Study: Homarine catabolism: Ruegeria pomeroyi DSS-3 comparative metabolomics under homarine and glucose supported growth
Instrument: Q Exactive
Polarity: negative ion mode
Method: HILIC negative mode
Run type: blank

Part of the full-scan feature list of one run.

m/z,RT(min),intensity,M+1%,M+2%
115.0501,4.33,3.3e4,-,-
121.0508,4.34,2.4e5,-,-
122.0349,4.34,1.3e5,-,-
135.0666,4.34,9.6e4,-,-
149.0459,4.34,9.3e4,-,-
177.0774,4.34,9.1e4,-,-
202.0729,4.34,6.5e4,-,-
84.0191,4.34,5.4e4,-,-
113.0345,4.34,5.1e4,-,-
140.0455,4.34,4.9e4,-,-
126.0297,4.34,4.6e4,-,-
216.0885,4.34,3.9e4,-,-
283.6297,4.34,3.8e4,-,-
82.0286,4.36,2.8e5,-,-
133.0509,4.36,2.2e5,-,-
148.0507,4.36,2.1e5,-,-
110.0348,4.36,2.1e5,-,-
124.0505,4.36,1.9e5,-,-
144.0557,4.36,1.2e5,-,-
69.0082,4.36,9.9e4,-,-
93.0082,4.36,9.4e4,-,-
67.0289,4.36,8.7e4,-,-
172.0621,4.36,8.2e4,-,-
76.9868,4.36,8.2e4,-,-
162.0777,4.36,7.9e4,-,-
161.0824,4.36,7.3e4,-,-
119.0239,4.36,5.6e4,-,-
84.0272,4.36,5.3e4,-,-
160.0508,4.36,5.1e4,-,-
187.0618,4.36,4.7e4,-,-
107.0369,4.36,4.6e4,-,-
123.0188,4.36,4.6e4,-,-
185.0822,4.36,3.9e4,-,-
110.0428,4.36,3.9e4,-,-
140.9850,4.36,3.6e4,-,-
200.0937,4.36,3.6e4,-,-
71.0126,4.36,3.4e4,-,-
104.0241,4.36,3.1e4,-,-
94.0286,4.36,3.1e4,-,-
164.0457,4.38,6.6e4,-,-
133.0396,4.38,4.9e4,-,-
142.0499,4.38,3.2e4,-,-
188.0925,4.39,5.3e4,-,-
121.0032,4.42,3.6e4,-,-
261.0962,4.55,1.9e5,-,-
134.0461,4.55,1.5e5,-,-
165.0773,4.55,6.2e4,-,-
257.9356,4.55,3.8e4,-,-
61.0007,4.59,2.6e5,-,-
119.0603,4.59,6.1e4,-,-
130.0400,4.60,1.9e5,-,-
161.0458,4.60,5.4e4,-,-
61.9980,4.62,1.2e5,-,-
314.9297,4.62,5.2e4,-,-
226.8949,4.62,5.0e4,-,-
123.0188,4.62,4.2e4,-,-
107.0432,4.63,2.2e5,-,-
63.9913,4.63,2.2e5,-,-
152.0457,4.63,4.1e4,-,-
235.9533,4.65,3.5e5,-,-
61.0171,4.65,1.6e5,-,-
101.0596,4.65,1.5e5,-,-
207.0658,4.65,5.2e4,-,-
391.9084,4.67,4.5e4,-,-
135.0965,4.68,1.2e5,-,-
85.9983,4.68,4.8e4,-,-
339.1998,4.68,3.4e4,-,-
147.9620,4.70,1.2e5,-,-
313.9310,4.71,1.9e5,-,-
214.0802,4.71,1.7e5,-,-
273.0764,4.71,7.1e4,-,-
124.9829,4.71,6.1e4,-,-
115.0057,4.71,5.3e4,-,-
146.0238,4.71,3.7e4,-,-
178.0804,4.73,1.1e5,-,-
209.9485,4.73,7.3e4,-,-
61.0141,4.73,5.1e4,-,-
76.0109,4.75,7.2e4,-,-
107.0369,4.75,5.5e4,-,-
113.0345,4.75,4.6e4,-,-
236.9518,4.76,5.0e4,-,-
87.0187,4.76,4.2e4,-,-
87.0439,4.78,1.5e5,-,-
115.0025,4.78,3.8e4,-,-
61.0164,4.79,1.1e5,-,-
76.9868,4.79,9.0e4,-,-
329.0852,4.79,6.7e4,-,-
226.8899,4.79,4.9e4,-,-
123.9474,4.79,4.0e4,-,-
61.0262,4.81,6.0e4,-,-
123.9012,4.81,5.3e4,-,-
355.1880,4.83,4.4e4,-,-
151.0616,4.83,3.5e4,-,-
140.9852,4.84,5.2e4,-,-
180.0936,4.86,2.3e5,-,-
164.0647,4.86,1.2e5,-,-
61.0166,4.86,1.1e5,-,-
145.0510,4.87,3.4e5,-,-
65.9973,4.87,2.4e5,-,-
123.0553,4.87,2.2e5,-,-
171.0668,4.87,1.8e5,-,-
172.0620,4.87,8.4e4,-,-
216.0887,4.87,4.5e4,-,-
161.0458,4.87,4.4e4,-,-
127.0501,4.87,3.8e4,-,-
160.0621,4.87,3.7e4,-,-
138.0298,4.87,3.6e4,-,-
474.2857,4.89,4.3e4,-,-
69.0081,4.90,9.5e4,-,-
165.0774,4.90,6.8e4,-,-
76.9868,4.90,6.4e4,-,-
161.0824,4.90,6.3e4,-,-
128.0091,4.90,5.0e4,-,-
187.0617,4.90,4.3e4,-,-
92.0323,4.90,3.7e4,-,-
162.0777,4.92,7.2e4,-,-
225.0890,4.92,5.1e4,-,-
123.0189,4.92,4.2e4,-,-
160.0509,4.92,3.5e4,-,-
168.0494,4.95,7.0e4,-,-
149.0759,4.95,4.1e4,-,-
146.0350,4.95,3.8e4,-,-
336.8985,4.97,4.4e4,-,-
117.9275,4.97,4.1e4,-,-
140.0455,4.97,3.8e4,-,-
120.0192,4.97,3.2e4,-,-
158.0715,4.97,3.1e4,-,-
248.0799,5.00,7.5e4,-,-
226.8903,5.00,4.0e4,-,-
118.0036,5.00,3.9e4,-,-
61.0091,5.00,3.8e4,-,-
157.0861,5.00,3.4e4,-,-
61.0165,5.03,8.9e4,-,-
61.0360,5.05,9.3e4,-,-
123.0666,5.05,3.7e4,-,-
123.0552,5.08,1.3e5,-,-
162.0777,5.08,6.6e4,-,-
123.0188,5.08,4.3e4,-,-
94.0286,5.08,3.9e4,-,-
220.9977,5.08,3.6e4,-,-
115.0025,5.11,4.1e4,-,-
206.1626,5.13,3.5e4,-,-
80.9156,5.14,5.5e4,-,-
78.9177,5.14,4.6e4,-,-
191.0932,5.18,5.5e4,-,-
164.0457,5.18,5.2e4,-,-
133.0396,5.18,4.2e4,-,-
146.0350,5.18,3.6e4,-,-
206.0464,5.18,3.1e4,-,-
110.0429,5.18,3.1e4,-,-
163.0617,5.21,2.0e5,-,-
131.0352,5.21,1.9e5,-,-
157.0510,5.21,1.7e5,-,-
173.0459,5.21,7.3e4,-,-
116.0243,5.21,7.3e4,-,-
174.0777,5.21,6.9e4,-,-
89.0133,5.21,6.8e4,-,-
190.0728,5.21,5.7e4,-,-
158.0715,5.21,4.3e4,-,-
61.0023,5.22,1.2e5,-,-
195.9054,5.22,4.2e4,-,-
208.9341,5.22,4.2e4,-,-
294.1794,5.22,3.6e4,-,-
61.0169,5.24,8.6e4,-,-
127.0502,5.24,5.5e4,-,-
233.9238,5.24,3.5e4,-,-
160.0507,5.25,3.6e4,-,-
411.0900,5.27,3.2e4,-,-
146.0238,5.29,4.7e4,-,-
61.0092,5.29,4.0e4,-,-
236.1244,5.29,3.2e4,-,-
121.0508,5.30,2.8e5,-,-
124.0505,5.30,1.6e5,-,-
67.0289,5.30,7.9e4,-,-
113.0345,5.30,6.3e4,-,-
93.0001,5.30,3.8e4,-,-
129.0295,5.30,3.5e4,-,-
93.0333,5.32,1.4e5,-,-
474.2861,5.32,3.7e4,-,-
265.1573,5.32,3.2e4,-,-
61.0167,5.33,1.2e5,-,-
89.0231,5.35,1.7e5,-,-
235.1211,5.35,1.7e5,-,-
310.9021,5.37,1.1e5,-,-
79.9561,5.37,4.9e4,-,-
138.0662,5.38,1.5e5,-,-
69.0081,5.38,7.2e4,-,-
258.9211,5.38,4.4e4,-,-
123.9012,5.38,3.3e4,-,-
80.9156,5.40,5.3e4,-,-
268.9461,5.40,3.9e4,-,-
185.0824,5.41,4.6e4,-,-
241.2171,5.41,4.1e4,-,-
336.8983,5.43,4.3e4,-,-
85.0395,5.43,3.3e4,-,-
123.9047,5.43,3.2e4,-,-
61.0169,5.45,9.9e4,-,-
78.9176,5.45,5.1e4,-,-
123.0189,5.45,3.9e4,-,-
160.0508,5.48,3.7e4,-,-
174.9611,5.48,3.5e4,-,-
133.0396,5.49,4.4e4,-,-
128.0091,5.49,4.4e4,-,-
119.0239,5.49,4.2e4,-,-
156.9432,5.51,3.9e4,-,-
95.0602,5.51,3.3e4,-,-
226.8821,5.52,4.6e4,-,-
134.9721,5.52,4.2e4,-,-
146.0237,5.52,3.6e4,-,-
225.0891,5.54,4.8e4,-,-
61.0260,5.57,5.0e4,-,-
292.8915,5.59,8.4e4,-,-
95.9826,5.60,5.2e4,-,-
221.1543,5.62,1.0e5,-,-
208.9340,5.62,4.9e4,-,-
165.0772,5.65,3.5e4,-,-
129.0545,5.66,3.5e4,-,-
61.0167,5.68,1.1e5,-,-
78.9656,5.68,9.5e4,-,-
233.9238,5.68,3.1e4,-,-
61.0046,5.70,4.7e4,-,-
474.2860,5.70,4.0e4,-,-
206.0465,5.71,3.6e4,-,-
172.1210,5.73,5.6e4,-,-
226.8752,5.74,4.4e4,-,-
161.0460,5.76,3.6e5,-,-
84.0191,5.76,3.4e5,-,-
69.0082,5.76,3.4e5,-,-
186.0777,5.76,3.4e5,-,-
140.0454,5.76,3.3e5,-,-
99.0188,5.76,3.2e5,-,-
137.0345,5.76,3.0e5,-,-
113.0344,5.76,2.9e5,-,-
173.0823,5.76,2.8e5,-,-
164.0456,5.76,2.7e5,-,-
127.0502,5.76,2.7e5,-,-
152.0455,5.76,2.7e5,-,-
200.0936,5.76,2.6e5,-,-
90.0085,5.76,2.6e5,-,-
98.0347,5.76,2.6e5,-,-
93.0082,5.76,2.5e5,-,-
96.0554,5.76,2.5e5,-,-
172.0620,5.76,2.4e5,-,-
104.0241,5.76,2.3e5,-,-
146.0349,5.76,2.2e5,-,-
146.0713,5.76,2.2e5,-,-
187.0618,5.76,2.2e5,-,-
160.0507,5.76,2.1e5,-,-
94.0285,5.76,2.1e5,-,-
133.0397,5.76,2.1e5,-,-
135.0553,5.76,2.1e5,-,-
173.0460,5.76,2.0e5,-,-
162.0777,5.76,2.0e5,-,-
144.0556,5.76,1.8e5,-,-
119.0239,5.76,1.7e5,-,-
150.0299,5.76,1.7e5,-,-
114.0184,5.76,1.7e5,-,-
198.0779,5.76,1.7e5,-,-
167.0567,5.76,1.6e5,-,-
213.0889,5.76,1.6e5,-,-
184.0621,5.76,1.6e5,-,-
96.0078,5.76,1.6e5,-,-
123.0188,5.76,1.6e5,-,-
139.0614,5.76,1.5e5,-,-
188.0930,5.76,1.5e5,-,-
87.0075,5.76,1.5e5,-,-
135.0301,5.76,1.4e5,-,-
117.0189,5.76,1.2e5,-,-
116.0242,5.76,1.2e5,-,-
185.0824,5.76,1.1e5,-,-
100.0028,5.76,1.1e5,-,-
72.9918,5.76,1.1e5,-,-
87.0187,5.76,1.1e5,-,-
112.0140,5.76,1.0e5,-,-
85.9983,5.76,7.9e4,-,-
248.0797,5.76,7.6e4,-,-
156.9956,5.76,6.5e4,-,-
116.0342,5.76,4.8e4,-,-
135.0666,5.82,3.2e5,-,-
175.0617,5.82,2.6e5,-,-
149.0459,5.82,1.7e5,-,-
161.0459,5.82,1.4e5,-,-
140.0455,5.82,1.3e5,-,-
71.0126,5.82,4.0e4,-,-
336.8983,5.84,4.2e4,-,-
115.0389,5.84,4.1e4,-,-
283.6296,5.85,3.4e4,-,-
241.2170,5.85,3.2e4,-,-
183.0669,5.87,4.0e4,-,-
61.0265,5.88,4.2e4,-,-
79.9561,5.90,5.0e4,-,-
130.0399,5.91,1.8e5,-,-
156.0557,5.91,3.7e4,-,-
95.0681,5.93,5.0e4,-,-
237.0892,5.93,4.5e4,-,-
89.0133,5.93,4.3e4,-,-
337.3308,5.93,3.2e4,-,-
238.1276,5.95,6.4e4,-,-
84.0271,5.95,3.7e4,-,-
139.9745,5.95,3.2e4,-,-
122.0349,5.96,3.0e5,-,-
66.0085,5.96,1.9e5,-,-
97.0395,5.96,1.7e5,-,-
84.0191,5.96,1.5e5,-,-
108.0191,5.96,1.3e5,-,-
111.0188,5.96,1.3e5,-,-
177.0773,5.96,1.3e5,-,-
148.0619,5.96,7.9e4,-,-
94.0286,5.96,6.2e4,-,-
112.0504,5.96,6.0e4,-,-
115.0501,5.96,6.0e4,-,-
151.0614,5.96,5.8e4,-,-
164.0820,5.96,4.8e4,-,-
99.0552,5.96,4.3e4,-,-
100.0028,5.96,3.3e4,-,-
82.9529,6.01,3.4e4,-,-
228.0694,6.01,3.2e4,-,-
206.1625,6.02,4.3e4,-,-
294.1794,6.04,3.7e4,-,-
171.1018,6.04,3.5e4,-,-
61.0164,6.07,1.3e5,-,-
61.0269,6.10,5.0e4,-,-
87.0188,6.12,3.6e4,-,-
61.0170,6.16,1.1e5,-,-
173.0459,6.16,4.4e4,-,-
123.0666,6.16,4.0e4,-,-
135.9700,6.16,3.9e4,-,-
160.0619,6.16,3.8e4,-,-
110.0236,6.16,3.5e4,-,-
117.0181,6.18,5.2e4,-,-
258.9210,6.18,4.6e4,-,-
129.0546,6.20,3.5e4,-,-
157.0862,6.20,3.4e4,-,-
69.0081,6.21,6.5e4,-,-
161.0456,6.21,4.6e4,-,-
174.0775,6.21,4.5e4,-,-
135.0554,6.21,4.2e4,-,-
265.1573,6.21,3.9e4,-,-
84.0272,6.21,3.8e4,-,-
118.0399,6.23,1.5e5,-,-
93.0333,6.24,1.4e5,-,-
160.0507,6.24,5.1e4,-,-
202.0728,6.24,4.6e4,-,-
85.0394,6.26,3.4e4,-,-
72.0079,6.27,5.4e4,-,-
115.0025,6.27,4.6e4,-,-
61.0029,6.29,6.1e4,-,-
243.0619,6.30,4.8e4,-,-
283.6374,6.30,4.4e4,-,-
61.0091,6.32,3.8e4,-,-
118.0035,6.32,3.3e4,-,-
339.1996,6.35,3.3e4,-,-
172.0620,6.40,1.1e5,-,-
119.0603,6.40,5.5e4,-,-
90.0085,6.40,5.4e4,-,-
226.8674,6.40,5.2e4,-,-
116.0242,6.40,4.7e4,-,-
61.0168,6.42,9.8e4,-,-
174.0777,6.42,4.7e4,-,-
135.9700,6.42,3.7e4,-,-
163.0616,6.47,3.6e5,-,-
136.0505,6.47,3.5e5,-,-
135.0665,6.47,2.9e5,-,-
124.0505,6.47,2.4e5,-,-
95.0239,6.47,1.8e5,-,-
66.0085,6.47,1.7e5,-,-
108.0555,6.47,1.7e5,-,-
177.0773,6.47,1.4e5,-,-
108.0191,6.47,1.3e5,-,-
202.0727,6.47,1.1e5,-,-
190.0728,6.47,9.1e4,-,-
216.0887,6.47,8.6e4,-,-
119.0239,6.47,8.4e4,-,-
161.0459,6.47,8.3e4,-,-
152.0456,6.47,7.8e4,-,-
150.0298,6.47,6.7e4,-,-
123.0188,6.47,5.4e4,-,-
94.0286,6.47,4.7e4,-,-
135.0554,6.47,4.2e4,-,-
120.0191,6.47,3.9e4,-,-
110.0235,6.47,3.3e4,-,-
241.2171,6.47,3.3e4,-,-
248.0798,6.48,5.1e4,-,-
61.1154,6.51,1.3e5,-,-
165.0772,6.51,6.0e4,-,-
206.1625,6.51,3.1e4,-,-
61.0019,6.55,1.6e5,-,-
214.0813,6.55,1.3e5,-,-
78.9176,6.56,4.6e4,-,-
123.9502,6.56,3.4e4,-,-
129.0546,6.58,3.3e4,-,-
76.9868,6.59,8.8e4,-,-
69.0081,6.59,7.3e4,-,-
84.0272,6.59,3.6e4,-,-
135.9700,6.61,3.7e4,-,-
82.9597,6.61,3.3e4,-,-
61.0006,6.63,2.3e5,-,-
84.0191,6.63,4.0e4,-,-
474.2862,6.63,3.4e4,-,-
228.0696,6.63,3.2e4,-,-
